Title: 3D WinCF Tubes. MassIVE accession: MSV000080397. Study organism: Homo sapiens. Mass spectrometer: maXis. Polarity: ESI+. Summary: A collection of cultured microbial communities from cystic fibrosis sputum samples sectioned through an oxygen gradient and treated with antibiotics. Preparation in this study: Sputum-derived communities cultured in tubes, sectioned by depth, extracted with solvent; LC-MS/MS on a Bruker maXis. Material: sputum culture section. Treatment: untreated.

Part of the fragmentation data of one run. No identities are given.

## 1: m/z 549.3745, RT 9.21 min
'549.376': 100 | '260.163': 27 | '288.195': 15 | '226.075': 15 | '381.301': 15 | '322.105': 14 | '547.370': 13 | '355.286': 13 | '364.318': 13 | '212.142': 12 | '235.104': 12 | '511.768': 12 | '174.136': 11 | '503.170': 11 | '225.141': 11 | '262.166': 11 | '533.553': 11 | '546.366': 10 | '191.024': 10 | '261.163': 10 | '289.230': 10 | '508.536': 10 | '228.131': 10 | '354.278': 10 | '329.139': 9 | '363.177': 9 | '205.156': 9 | '511.293': 9

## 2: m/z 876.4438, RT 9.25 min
'876.444': 100 | '689.641': 22 | '184.073': 16 | '874.427': 13 | '690.647': 11 | '751.526': 7 | '237.068': 7 | '874.551': 7 | '874.671': 7 | '133.105': 7 | '340.297': 7 | '688.625': 6 | '363.219': 6 | '183.869': 6 | '874.598': 6 | '208.004': 6 | '288.004': 6 | '872.709': 6 | '185.077': 5 | '615.581': 5 | '92.077': 5 | '838.659': 5 | '407.318': 5 | '809.661': 5 | '118.079': 5 | '226.132': 5 | '352.280': 5 | '577.516': 5

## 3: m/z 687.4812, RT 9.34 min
'687.483': 100 | '685.448': 32 | '351.206': 25 | '684.456': 25 | '123.077': 19 | '133.098': 19 | '425.313': 17 | '561.397': 16 | '305.205': 16 | '184.889': 16 | '100.077': 16 | '227.129': 16 | '251.252': 15 | '278.224': 15 | '349.195': 15 | '242.841': 15 | '359.304': 15 | '177.052': 14 | '260.169': 14 | '557.382': 14 | '136.121': 14 | '363.253': 14 | '684.496': 14 | '685.299': 14 | '181.786': 13 | '431.266': 13 | '184.077': 13 | '243.154': 13

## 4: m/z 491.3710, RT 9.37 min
'211.129': 100 | '303.224': 25 | '242.281': 13 | '175.059': 13 | '437.297': 12 | '212.094': 12 | '237.063': 11 | '109.099': 9 | '436.282': 9 | '258.190': 9 | '312.320': 9 | '148.107': 8 | '270.313': 8 | '117.876': 8 | '155.060': 8 | '449.338': 8 | '431.352': 8 | '256.266': 8 | '97.103': 7 | '176.072': 7 | '480.364': 7 | '123.117': 7 | '148.008': 7 | '196.798': 7 | '286.178': 7 | '176.970': 6 | '202.180': 6 | '270.275': 6

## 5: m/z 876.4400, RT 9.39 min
'876.439': 100 | '184.071': 42 | '688.631': 31 | '689.630': 26 | '874.434': 26 | '211.132': 17 | '214.109': 14 | '494.563': 14 | '856.686': 12 | '146.984': 12 | '575.502': 12 | '568.902': 12 | '801.471': 12 | '299.106': 12 | '690.648': 12 | '260.164': 11 | '821.631': 11 | '842.589': 11 | '60.063': 11 | '136.163': 11 | '734.533': 11 | '811.593': 11 | '377.174': 11 | '629.532': 11 | '689.714': 11 | '576.489': 10 | '628.530': 10 | '314.280': 10

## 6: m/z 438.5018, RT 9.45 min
'438.502': 100 | '298.276': 30 | '436.378': 24 | '294.316': 20 | '298.330': 16 | '147.021': 16 | '239.175': 16 | '299.276': 15 | '86.096': 13 | '184.884': 13 | '155.010': 13 | '187.099': 13 | '143.094': 12 | '256.230': 12 | '121.102': 12 | '296.055': 12 | '176.069': 11 | '436.321': 11 | '252.260': 11 | '429.097': 11 | '423.471': 11 | '214.223': 11 | '248.929': 11 | '97.074': 11 | '175.071': 11 | '185.017': 11 | '264.262': 10 | '371.667': 10

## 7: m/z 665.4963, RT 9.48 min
'665.495': 100 | '353.229': 11 | '260.163': 10 | '437.248': 10 | '304.193': 9 | '409.254': 9 | '275.198': 8 | '79.063': 8 | '101.064': 8 | '322.177': 8 | '307.937': 8 | '313.301': 8 | '663.478': 7 | '661.428': 7 | '155.104': 7 | '261.291': 7 | '181.143': 7 | '109.102': 7 | '510.299': 6 | '622.589': 6 | '303.004': 6 | '193.220': 6 | '623.477': 6 | '210.088': 6 | '497.293': 6 | '626.464': 6 | '205.105': 6 | '406.216': 6

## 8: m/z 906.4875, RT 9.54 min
'906.486': 100 | '904.465': 52 | '184.072': 26 | '522.597': 26 | '903.467': 25 | '902.464': 21 | '283.994': 18 | '305.978': 17 | '590.293': 16 | '904.587': 15 | '162.078': 14 | '213.087': 14 | '237.114': 13 | '628.540': 13 | '631.562': 13 | '265.255': 12 | '86.096': 11 | '322.011': 11 | '586.248': 11 | '902.600': 11 | '473.358': 11 | '495.592': 11 | '650.583': 11 | '699.906': 11 | '157.114': 11 | '778.620': 11 | '837.658': 11 | '168.119': 11

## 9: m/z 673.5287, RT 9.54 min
'288.195': 100 | '289.198': 34 | '286.178': 31 | '287.181': 13 | '386.345': 12 | '669.467': 9 | '670.470': 7 | '90.054': 7 | '254.143': 6 | '381.266': 5 | '163.946': 5 | '229.951': 5 | '313.283': 5 | '446.738': 5 | '223.034': 5 | '240.881': 5 | '275.195': 5 | '105.068': 5 | '271.197': 5 | '248.951': 4 | '671.486': 4 | '339.298': 4 | '244.965': 4 | '387.344': 4 | '271.164': 4 | '290.175': 4 | '260.161': 4

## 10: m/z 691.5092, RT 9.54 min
'691.509': 100 | '689.496': 32 | '260.164': 28 | '321.236': 20 | '303.210': 19 | '304.184': 17 | '261.172': 16 | '675.510': 15 | '562.538': 14 | '300.201': 14 | '674.523': 14 | '259.156': 13 | '408.320': 13 | '634.179': 13 | '206.942': 13 | '347.226': 12 | '361.289': 12 | '688.475': 12 | '133.095': 12 | '135.114': 12 | '156.074': 12 | '349.210': 12 | '554.112': 12 | '409.263': 12 | '229.144': 11 | '309.271': 11 | '536.455': 11 | '588.556': 11

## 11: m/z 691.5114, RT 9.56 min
'691.510': 100 | '689.492': 37 | '688.489': 29 | '260.169': 26 | '408.316': 19 | '302.222': 14 | '549.441': 13 | '85.103': 13 | '519.333': 13 | '686.940': 13 | '303.191': 13 | '101.068': 12 | '129.051': 12 | '577.510': 12 | '687.496': 12 | '353.237': 12 | '534.408': 12 | '683.095': 12 | '561.379': 11 | '142.026': 11 | '268.288': 11 | '211.089': 11 | '401.355': 10 | '599.437': 10 | '227.180': 10 | '689.073': 10 | '365.309': 10 | '688.645': 10

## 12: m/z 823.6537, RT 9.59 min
'423.322': 100 | '184.073': 76 | '441.328': 37 | '424.329': 34 | '442.329': 15 | '821.567': 12 | '442.371': 12 | '640.600': 11 | '91.053': 11 | '289.203': 10 | '443.338': 10 | '185.076': 9 | '83.085': 9 | '162.953': 9 | '185.098': 9 | '185.117': 9 | '538.579': 9 | '749.544': 9 | '780.558': 9 | '140.062': 8 | '176.072': 8 | '437.310': 8 | '820.316': 8 | '685.607': 8 | '687.484': 8 | '120.965': 8 | '493.431': 8 | '595.458': 8

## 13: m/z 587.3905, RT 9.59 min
'587.388': 100 | '249.110': 27 | '260.159': 17 | '439.716': 11 | '274.170': 10 | '440.300': 10 | '449.153': 10 | '184.071': 9 | '178.101': 8 | '509.338': 8 | '371.387': 8 | '200.088': 8 | '202.036': 8 | '388.293': 8 | '462.492': 8 | '200.860': 8 | '237.095': 8 | '497.444': 8 | '275.195': 8 | '311.123': 7 | '265.268': 7 | '362.730': 7 | '446.096': 7 | '520.380': 7 | '585.599': 7 | '128.995': 7 | '465.249': 7 | '228.134': 7

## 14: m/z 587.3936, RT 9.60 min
'587.394': 100 | '260.161': 27 | '305.137': 19 | '299.140': 17 | '279.116': 16 | '161.136': 15 | '183.061': 15 | '104.070': 15 | '311.119': 15 | '306.188': 14 | '263.235': 14 | '226.108': 14 | '446.738': 13 | '124.996': 13 | '291.275': 13 | '305.083': 12 | '402.215': 12 | '584.478': 12 | '277.161': 12 | '140.067': 12 | '455.333': 12 | '275.228': 11 | '573.353': 11 | '84.088': 11 | '218.098': 11 | '450.325': 11 | '329.237': 11 | '369.225': 11

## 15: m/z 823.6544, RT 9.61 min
'423.323': 100 | '184.072': 42 | '441.332': 39 | '424.325': 28 | '442.331': 14 | '314.204': 11 | '315.210': 8 | '820.551': 8 | '288.185': 7 | '820.595': 7 | '821.635': 7 | '761.533': 7 | '821.566': 7 | '762.554': 6 | '288.197': 6 | '420.346': 6 | '148.008': 6 | '427.168': 5 | '462.218': 5 | '162.907': 5 | '619.552': 5 | '420.913': 5 | '146.983': 5 | '776.613': 5 | '243.967': 5 | '439.328': 5 | '97.101': 5 | '423.477': 5

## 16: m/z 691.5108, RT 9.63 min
'691.509': 100 | '689.496': 31 | '688.487': 13 | '260.165': 8 | '339.286': 7 | '351.219': 6 | '353.219': 6 | '288.192': 5 | '505.343': 5 | '437.224': 4 | '688.683': 4 | '211.093': 3 | '241.189': 3 | '289.195': 3 | '340.293': 3 | '349.230': 3 | '405.246': 3 | '563.258': 3 | '689.644': 3 | '524.372': 3 | '176.064': 3 | '203.976': 3 | '285.247': 3 | '367.078': 3 | '375.146': 3 | '228.124': 3 | '549.402': 3 | '592.574': 3

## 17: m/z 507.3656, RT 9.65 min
'507.365': 100 | '256.263': 19 | '284.295': 9 | '257.269': 8 | '270.315': 8 | '195.101': 7 | '254.286': 6 | '326.332': 6 | '430.094': 6 | '426.671': 6 | '129.087': 6 | '138.090': 6 | '280.170': 6 | '324.292': 6 | '97.044': 5 | '313.272': 5 | '103.092': 5 | '285.301': 5 | '101.076': 5 | '258.871': 5 | '361.701': 5 | '210.792': 5 | '254.154': 5 | '317.870': 5 | '464.344': 5 | '492.503': 5 | '197.161': 5 | '229.141': 5

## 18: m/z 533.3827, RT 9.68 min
'533.383': 100 | '531.330': 37 | '274.183': 34 | '284.299': 33 | '490.371': 29 | '137.137': 27 | '195.109': 27 | '261.108': 25 | '271.121': 23 | '290.106': 23 | '466.996': 23 | '175.037': 23 | '376.279': 23 | '477.315': 23 | '251.123': 22 | '362.227': 22 | '489.383': 22 | '239.184': 22 | '66.026': 22 | '128.143': 22 | '147.110': 22 | '363.427': 21 | '256.268': 21 | '308.070': 21 | '264.272': 20 | '314.216': 20 | '234.988': 20 | '359.271': 20

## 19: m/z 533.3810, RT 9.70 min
'533.386': 100 | '276.159': 37 | '339.287': 23 | '260.166': 18 | '101.072': 17 | '284.291': 17 | '531.434': 17 | '245.248': 16 | '251.124': 16 | '363.109': 16 | '274.179': 16 | '530.525': 16 | '149.021': 15 | '186.987': 15 | '506.300': 14 | '275.197': 14 | '298.158': 14 | '404.482': 14 | '191.010': 13 | '326.217': 13 | '144.140': 13 | '161.055': 13 | '197.071': 13 | '189.092': 13 | '195.098': 12 | '266.276': 12 | '377.298': 12 | '531.529': 12

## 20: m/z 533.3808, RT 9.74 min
'533.382': 100 | '339.285': 15 | '274.178': 14 | '399.175': 13 | '531.534': 13 | '270.314': 11 | '530.530': 11 | '495.298': 11 | '229.133': 10 | '494.522': 10 | '154.081': 10 | '171.117': 9 | '207.085': 9 | '47.005': 9 | '108.066': 9 | '179.030': 9 | '264.275': 9 | '284.296': 9 | '237.135': 9 | '282.284': 9 | '196.043': 8 | '261.164': 8 | '318.179': 8 | '200.859': 8 | '531.354': 8 | '448.416': 8 | '251.126': 8 | '111.047': 8

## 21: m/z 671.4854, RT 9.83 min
'671.484': 100 | '669.470': 48 | '335.220': 18 | '95.084': 15 | '279.227': 14 | '171.101': 10 | '135.084': 9 | '242.055': 9 | '159.136': 9 | '333.205': 9 | '391.241': 9 | '522.058': 9 | '149.059': 8 | '270.199': 8 | '145.099': 8 | '337.234': 8 | '111.110': 8 | '189.015': 8 | '241.091': 8 | '247.247': 8 | '219.144': 8 | '365.324': 8 | '663.162': 8 | '352.249': 7 | '397.913': 7 | '305.246': 7 | '618.469': 7 | '446.364': 7

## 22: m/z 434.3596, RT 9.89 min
'434.357': 100 | '392.310': 60 | '393.314': 28 | '97.028': 17 | '228.160': 16 | '290.172': 16 | '154.081': 16 | '140.071': 15 | '195.128': 15 | '211.083': 14 | '242.280': 14 | '100.079': 13 | '194.990': 13 | '265.160': 12 | '288.198': 11 | '335.185': 11 | '231.112': 10 | '101.068': 10 | '391.317': 10 | '171.002': 9 | '226.254': 9 | '225.063': 9 | '264.720': 9 | '276.079': 9 | '306.208': 9 | '333.139': 9 | '430.947': 9 | '273.998': 9

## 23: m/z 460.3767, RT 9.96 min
'460.375': 100 | '418.327': 41 | '419.337': 24 | '147.016': 16 | '154.084': 14 | '84.082': 13 | '246.111': 13 | '109.070': 12 | '182.903': 12 | '219.093': 11 | '241.109': 11 | '287.178': 11 | '221.135': 11 | '124.036': 11 | '339.329': 10 | '359.120': 10 | '216.100': 10 | '228.232': 10 | '296.109': 10 | '401.294': 10 | '273.121': 9 | '250.166': 9 | '418.375': 9 | '456.420': 9 | '148.122': 9 | '458.303': 9 | '184.077': 9 | '269.007': 9

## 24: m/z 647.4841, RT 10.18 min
'647.482': 100 | '507.443': 26 | '264.268': 23 | '645.468': 19 | '508.445': 18 | '391.245': 18 | '645.638': 18 | '392.247': 17 | '631.475': 16 | '172.007': 14 | '220.070': 14 | '591.502': 14 | '335.215': 14 | '324.017': 13 | '353.234': 13 | '151.105': 13 | '239.227': 13 | '178.120': 12 | '212.209': 12 | '480.556': 12 | '257.185': 11 | '264.230': 11 | '277.224': 11 | '336.921': 11 | '482.423': 11 | '280.151': 11 | '549.424': 11 | '645.571': 11

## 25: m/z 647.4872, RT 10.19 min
'647.485': 100 | '645.473': 40 | '508.450': 18 | '507.443': 12 | '336.223': 10 | '336.257': 10 | '391.249': 9 | '306.206': 9 | '252.258': 8 | '264.263': 8 | '291.207': 8 | '319.265': 8 | '95.085': 8 | '247.138': 8 | '313.269': 8 | '413.355': 8 | '231.237': 8 | '334.203': 8 | '480.221': 7 | '519.392': 7 | '282.311': 7 | '277.211': 7 | '191.181': 7 | '265.262': 7 | '587.557': 7 | '124.041': 7 | '216.142': 7 | '395.482': 7

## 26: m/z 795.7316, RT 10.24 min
'288.197': 100 | '260.163': 81 | '286.180': 46 | '289.198': 35 | '184.073': 33 | '287.184': 20 | '261.164': 19 | '288.250': 15 | '136.082': 11 | '791.557': 9 | '163.148': 9 | '370.368': 9 | '637.497': 9 | '146.982': 9 | '288.238': 9 | '282.778': 8 | '293.283': 8 | '577.706': 8 | '289.165': 8 | '591.500': 8 | '282.223': 8 | '311.119': 8 | '121.115': 8 | '392.333': 8 | '508.554': 8 | '230.002': 8 | '590.553': 8 | '544.096': 7

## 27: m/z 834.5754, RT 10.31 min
'184.072': 100 | '834.569': 22 | '185.075': 12 | '349.184': 11 | '213.099': 10 | '211.085': 10 | '244.159': 9 | '212.092': 8 | '776.585': 8 | '777.598': 8 | '283.263': 7 | '162.996': 7 | '186.079': 7 | '250.128': 7 | '832.558': 7 | '134.086': 7 | '733.469': 7 | '571.517': 7 | '832.695': 7 | '187.918': 7 | '270.225': 7 | '831.710': 7 | '164.013': 6 | '801.770': 6 | '778.753': 6 | '302.205': 6 | '285.237': 6 | '655.333': 6

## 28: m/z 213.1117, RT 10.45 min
'197.070': 100 | '179.058': 45 | '168.068': 31 | '169.070': 27 | '132.072': 24 | '173.095': 22 | '199.074': 17 | '198.073': 16 | '152.046': 14 | '111.064': 14 | '109.072': 13 | '173.117': 13 | '187.893': 12 | '130.058': 12 | '132.093': 12 | '142.076': 12 | '183.093': 11 | '180.061': 11 | '118.045': 11 | '158.087': 11 | '196.061': 11 | '91.051': 11 | '129.046': 11 | '107.064': 10 | '45.019': 10 | '171.081': 10 | '152.069': 9 | '170.057': 9

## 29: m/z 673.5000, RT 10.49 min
'673.500': 100 | '335.216': 13 | '671.483': 13 | '545.375': 8 | '391.249': 8 | '339.291': 8 | '234.017': 5 | '531.443': 4 | '563.405': 4 | '577.511': 4 | '135.130': 4 | '172.106': 4 | '121.107': 4 | '337.333': 4 | '364.170': 4 | '509.548': 4 | '145.099': 4 | '333.296': 4 | '585.641': 4 | '231.255': 4 | '179.124': 3 | '289.108': 3 | '297.290': 3 | '624.311': 3 | '125.130': 3 | '136.114': 3 | '503.246': 3 | '547.407': 3

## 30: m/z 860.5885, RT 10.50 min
'212.092': 100 | '860.589': 79 | '520.508': 29 | '349.190': 22 | '211.084': 20 | '760.500': 16 | '197.068': 15 | '237.101': 13 | '521.515': 13 | '790.541': 13 | '213.102': 13 | '235.131': 12 | '502.495': 12 | '827.607': 12 | '844.627': 12 | '673.532': 12 | '350.203': 12 | '857.587': 12 | '171.013': 11 | '858.574': 11 | '288.199': 11 | '604.010': 11 | '771.475': 11 | '601.443': 11 | '503.499': 11 | '828.557': 11 | '745.502': 10 | '756.815': 10

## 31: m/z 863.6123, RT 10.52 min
'212.094': 100 | '860.596': 55 | '861.594': 28 | '213.099': 26 | '845.622': 15 | '211.087': 13 | '859.577': 13 | '828.605': 13 | '745.494': 11 | '183.005': 11 | '314.213': 11 | '335.211': 10 | '85.073': 10 | '112.099': 10 | '161.118': 9 | '598.960': 9 | '120.074': 9 | '577.416': 9 | '173.167': 8 | '308.778': 8 | '349.192': 8 | '158.958': 8 | '233.169': 8 | '797.648': 8 | '661.628': 8 | '675.681': 8 | '759.498': 8 | '784.489': 8

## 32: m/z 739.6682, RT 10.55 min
'260.164': 100 | '261.168': 31 | '258.148': 19 | '673.501': 14 | '246.151': 9 | '737.623': 7 | '302.208': 6 | '232.128': 5 | '387.185': 5 | '192.905': 5 | '311.986': 5 | '151.022': 5 | '376.970': 5 | '600.503': 5 | '184.071': 5 | '314.209': 5 | '415.320': 5 | '137.130': 5 | '270.963': 5 | '319.048': 5 | '158.094': 4 | '218.224': 4 | '231.131': 4 | '277.210': 4 | '300.190': 4 | '303.215': 4 | '493.395': 4 | '185.119': 4

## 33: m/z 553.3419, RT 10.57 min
'497.279': 100 | '550.626': 77 | '498.280': 50 | '441.215': 43 | '551.624': 39 | '228.230': 35 | '499.302': 34 | '550.593': 23 | '355.074': 19 | '534.559': 17 | '269.308': 17 | '270.229': 14 | '259.300': 14 | '506.561': 14 | '205.102': 14 | '429.015': 14 | '111.077': 13 | '229.156': 13 | '301.290': 13 | '367.372': 13 | '282.311': 13 | '492.539': 13 | '343.661': 12 | '120.079': 12 | '518.581': 12 | '177.116': 12 | '256.265': 12 | '344.110': 12

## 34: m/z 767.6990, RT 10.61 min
'288.196': 100 | '260.163': 65 | '286.180': 62 | '289.197': 40 | '261.167': 16 | '287.182': 13 | '164.004': 11 | '258.147': 8 | '184.069': 7 | '563.539': 5 | '628.463': 4

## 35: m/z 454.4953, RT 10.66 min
'454.495': 100 | '226.254': 49 | '452.517': 49 | '436.484': 33 | '230.252': 20 | '175.085': 18 | '258.279': 14 | '296.329': 13 | '172.116': 12 | '176.074': 12 | '365.418': 12 | '437.351': 11 | '254.281': 11 | '255.286': 11 | '187.085': 11 | '272.815': 10 | '324.363': 10 | '452.287': 10 | '98.069': 10 | '201.104': 10 | '411.346': 10 | '141.007': 10 | '144.068': 10 | '161.964': 10 | '186.221': 10 | '287.342': 10 | '318.994': 10 | '227.254': 9

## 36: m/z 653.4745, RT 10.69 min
'653.474': 100 | '282.323': 15 | '311.291': 15 | '205.133': 14 | '288.192': 14 | '510.441': 13 | '441.112': 13 | '216.925': 11 | '454.078': 11 | '252.150': 11 | '317.198': 11 | '124.087': 11 | '579.561': 11 | '148.984': 11 | '649.511': 11 | '651.409': 11 | '99.081': 10 | '211.146': 10 | '149.108': 10 | '174.128': 10 | '324.202': 10 | '342.312': 10 | '375.257': 10 | '527.052': 10 | '618.468': 10 | '152.192': 10 | '264.271': 10 | '289.192': 10

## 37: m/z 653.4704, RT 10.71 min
'653.472': 100 | '109.105': 16 | '339.284': 14 | '297.004': 14 | '616.495': 13 | '115.099': 13 | '151.009': 11 | '336.266': 11 | '650.503': 11 | '233.119': 11 | '176.068': 11 | '189.156': 11 | '259.218': 11 | '262.983': 11 | '282.311': 11 | '463.357': 11 | '366.193': 11 | '340.288': 10 | '450.339': 10 | '286.176': 10 | '353.265': 10 | '216.933': 10 | '266.920': 10 | '283.171': 10 | '418.228': 10 | '149.095': 10 | '260.170': 10 | '264.270': 10

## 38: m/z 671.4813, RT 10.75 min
'671.482': 100 | '668.503': 17 | '505.396': 15 | '655.498': 15 | '147.008': 14 | '275.201': 14 | '669.591': 14 | '151.112': 12 | '311.296': 12 | '82.075': 12 | '166.104': 11 | '201.158': 11 | '376.124': 11 | '315.256': 11 | '83.083': 11 | '434.296': 11 | '190.019': 11 | '340.281': 11 | '351.243': 11 | '288.006': 10 | '360.216': 10 | '668.598': 10 | '269.173': 10 | '370.972': 10 | '452.292': 10 | '283.256': 10 | '372.827': 10 | '120.964': 9

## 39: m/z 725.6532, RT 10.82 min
'246.148': 100 | '274.181': 41 | '276.156': 16 | '606.576': 16 | '244.134': 16 | '272.163': 15 | '564.395': 11 | '244.163': 10 | '669.538': 10 | '121.102': 9 | '627.525': 9 | '628.535': 9 | '147.013': 9 | '203.130': 9 | '247.159': 9 | '466.536': 9 | '231.006': 9 | '270.182': 9 | '201.008': 9 | '229.143': 9 | '248.138': 9 | '311.290': 9 | '331.849': 8 | '429.100': 8 | '470.790': 8 | '494.568': 8 | '137.085': 8 | '226.947': 8

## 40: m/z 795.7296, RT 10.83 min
'314.210': 100 | '260.165': 38 | '288.195': 29 | '316.223': 22 | '315.216': 21 | '286.181': 14 | '317.224': 9 | '184.075': 7 | '365.737': 7 | '312.199': 7 | '146.984': 7 | '508.620': 6 | '617.360': 6 | '536.558': 6 | '588.650': 6 | '144.120': 6 | '288.227': 6 | '286.113': 6 | '275.026': 5 | '206.019': 5 | '213.222': 5 | '318.217': 5 | '175.062': 5 | '433.343': 5 | '487.986': 5 | '657.569': 5 | '135.065': 5 | '211.956': 5

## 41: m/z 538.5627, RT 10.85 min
'536.575': 100 | '282.279': 86 | '301.210': 48 | '283.285': 32 | '299.304': 29 | '285.295': 20 | '281.293': 19 | '300.310': 18 | '471.355': 17 | '270.315': 17 | '297.009': 15 | '492.317': 15 | '264.268': 14 | '284.296': 14 | '298.151': 14 | '527.066': 13 | '221.129': 13 | '254.280': 12 | '413.252': 12 | '536.711': 12 | '216.928': 12 | '256.060': 12 | '260.963': 12 | '271.276': 12 | '175.005': 11 | '200.074': 11 | '134.021': 11 | '409.829': 11

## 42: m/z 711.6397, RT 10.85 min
'260.164': 100 | '232.132': 16 | '261.166': 15 | '258.148': 7 | '653.468': 5 | '262.171': 5

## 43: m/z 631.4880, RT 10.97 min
'629.473': 100 | '631.492': 37 | '628.640': 16 | '628.474': 14 | '350.244': 13 | '242.847': 13 | '329.316': 12 | '322.245': 12 | '162.051': 12 | '615.038': 12 | '86.098': 12 | '107.080': 12 | '534.978': 12 | '232.887': 11 | '300.973': 11 | '319.226': 11 | '275.215': 10 | '315.017': 10 | '466.669': 10 | '177.052': 10 | '443.174': 10 | '214.992': 10 | '474.465': 10 | '563.481': 10 | '602.600': 10 | '184.981': 9 | '628.605': 9 | '311.253': 9

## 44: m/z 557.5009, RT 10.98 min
'557.502': 100 | '416.354': 9 | '313.283': 8 | '151.939': 8 | '555.493': 8 | '418.360': 8 | '88.045': 8 | '370.347': 8 | '147.011': 7 | '260.161': 7 | '162.053': 7 | '226.144': 7 | '394.435': 7 | '244.162': 7 | '308.300': 7 | '353.383': 7 | '444.321': 7 | '457.988': 7 | '336.311': 7 | '403.324': 7 | '458.380': 7 | '446.482': 7 | '407.346': 7 | '414.045': 7 | '322.084': 6 | '483.514': 6 | '430.267': 6 | '430.341': 6

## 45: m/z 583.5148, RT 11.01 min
'583.516': 100 | '522.597': 13 | '207.170': 12 | '155.104': 12 | '179.901': 11 | '81.066': 11 | '538.559': 10 | '452.486': 10 | '581.499': 10 | '176.064': 9 | '453.483': 9 | '565.581': 9 | '261.046': 9 | '297.285': 9 | '101.070': 8 | '521.535': 8 | '281.265': 8 | '328.343': 8 | '347.006': 8 | '283.272': 8 | '207.975': 8 | '289.174': 8 | '282.333': 8 | '322.097': 8 | '562.588': 7 | '361.209': 7 | '256.267': 7 | '288.192': 7

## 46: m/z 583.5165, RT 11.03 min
'583.518': 100 | '297.291': 9 | '282.284': 6 | '191.178': 6 | '97.101': 6 | '580.610': 6 | '318.881': 6 | '147.032': 6 | '523.631': 5 | '324.310': 5 | '314.223': 5 | '180.099': 5 | '190.022': 5 | '260.184': 5 | '412.203': 5 | '452.469': 5 | '254.282': 5 | '165.111': 5 | '194.088': 5 | '386.313': 4 | '253.070': 4 | '491.528': 4 | '315.165': 4 | '581.514': 4 | '447.339': 4 | '227.201': 4 | '325.328': 4 | '435.856': 4

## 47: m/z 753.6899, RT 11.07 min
'274.180': 100 | '276.159': 50 | '709.386': 43 | '711.375': 41 | '710.390': 36 | '272.166': 19 | '494.573': 17 | '275.187': 17 | '712.390': 15 | '260.164': 14 | '277.165': 12 | '261.163': 11 | '303.223': 11 | '302.214': 10 | '750.508': 10 | '272.201': 9 | '495.571': 9 | '304.191': 9 | '311.275': 8 | '278.205': 8 | '713.394': 7 | '273.168': 7 | '157.900': 7 | '656.490': 7 | '172.203': 6 | '639.489': 6 | '534.161': 6 | '225.022': 6

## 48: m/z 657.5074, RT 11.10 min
'657.512': 100 | '655.492': 98 | '655.568': 17 | '319.229': 14 | '337.281': 9 | '124.085': 9 | '109.102': 8 | '426.923': 8 | '107.015': 7 | '280.268': 7 | '95.080': 7 | '341.296': 7 | '640.524': 7 | '244.067': 7 | '375.252': 6 | '161.134': 6 | '216.914': 6 | '245.136': 6 | '338.269': 6 | '281.297': 6 | '312.047': 6 | '544.367': 6 | '364.369': 6 | '320.229': 6 | '369.372': 6 | '518.130': 6 | '519.497': 6 | '307.377': 5

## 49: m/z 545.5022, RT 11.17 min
'545.501': 100 | '288.187': 20 | '104.011': 12 | '274.174': 11 | '317.881': 10 | '176.070': 9 | '195.173': 9 | '260.166': 9 | '336.228': 9 | '210.140': 9 | '286.222': 9 | '287.178': 9 | '189.100': 8 | '355.149': 8 | '542.559': 8 | '220.173': 8 | '232.069': 8 | '254.295': 8 | '286.175': 8 | '473.259': 8 | '226.171': 8 | '292.961': 8 | '314.326': 8 | '361.977': 8 | '123.943': 8 | '205.039': 8 | '231.146': 8 | '247.260': 8

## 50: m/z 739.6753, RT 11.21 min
'260.166': 100 | '261.168': 26 | '288.197': 18 | '258.150': 12 | '286.184': 7 | '262.169': 5 | '480.517': 5 | '287.182': 4 | '232.134': 4

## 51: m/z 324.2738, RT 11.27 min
'324.274': 100 | '99.014': 27 | '227.139': 19 | '243.162': 18 | '113.027': 18 | '186.098': 18 | '98.007': 16 | '226.125': 16 | '238.086': 16 | '87.981': 14 | '182.093': 14 | '146.028': 14 | '241.163': 14 | '126.035': 14 | '214.079': 14 | '112.024': 13 | '266.096': 13 | '281.181': 12 | '180.079': 12 | '201.134': 12 | '250.082': 12 | '252.117': 12 | '200.092': 12 | '197.084': 11 | '175.067': 11 | '186.071': 11 | '120.047': 11 | '188.116': 9
